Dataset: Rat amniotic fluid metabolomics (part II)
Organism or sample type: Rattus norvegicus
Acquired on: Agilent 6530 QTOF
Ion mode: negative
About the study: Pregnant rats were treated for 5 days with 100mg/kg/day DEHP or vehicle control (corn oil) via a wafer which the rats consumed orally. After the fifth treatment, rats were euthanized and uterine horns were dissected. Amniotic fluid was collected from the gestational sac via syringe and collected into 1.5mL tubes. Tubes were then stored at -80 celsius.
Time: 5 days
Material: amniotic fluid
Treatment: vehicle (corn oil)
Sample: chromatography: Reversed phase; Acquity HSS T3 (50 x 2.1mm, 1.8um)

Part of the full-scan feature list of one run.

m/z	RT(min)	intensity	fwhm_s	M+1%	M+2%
187.874	16.00	9.3e2	62	-	-
225.064	16.01	9.3e2	23	-	-
170.943	16.06	1.0e3	52	-	-
265.851	16.10	1.6e3	101	-	-
269.840	16.10	9.6e2	25	-	-
232.916	16.10	1.9e3	167	-	-
300.900	16.10	1.2e3	9	-	-
173.928	16.10	1.0e3	3	-	-
224.063	16.11	2.1e3	12	-	-
178.971	16.12	1.2e3	10	-	-
201.888	16.12	1.1e3	43	-	-
217.865	16.13	1.3e3	28	-	-
219.847	16.15	1.5e3	63	-	-
279.863	16.15	1.1e3	4	-	-
305.213	16.15	1.0e3	5	-	-
146.936	16.16	1.2e3	23	-	-
290.197	16.17	2.0e3	6	23	-
281.862	16.17	9.9e2	26	-	-
215.869	16.18	1.6e3	34	-	-
257.819	16.18	1.4e3	89	-	-
280.167	16.18	1.4e3	5	-	-
173.925	16.20	1.1e3	18	-	-
300.902	16.21	1.2e3	14	-	-
256.955	16.21	9.1e2	7	-	-
255.822	16.22	1.8e3	153	-	-
267.159	16.23	1.4e3	10	-	-
265.851	16.24	1.6e3	35	-	-
231.930	16.25	8.9e2	7	-	-
215.870	16.27	1.3e3	3	-	-
239.903	16.28	1.1e3	45	-	-
233.862	16.29	9.8e2	15	-	-
178.975	16.32	1.3e3	6	-	-
221.845	16.32	9.2e2	9	-	-
230.955	16.36	1.2e3	73	-	-
238.930	16.36	1.0e3	28	-	-
187.134	16.36	8.9e2	5	-	-
309.167	16.40	1.0e3	6	-	-
300.901	16.40	1.0e3	14	-	-
239.906	16.40	9.2e2	4	-	-
145.931	16.43	1.2e3	11	-	-
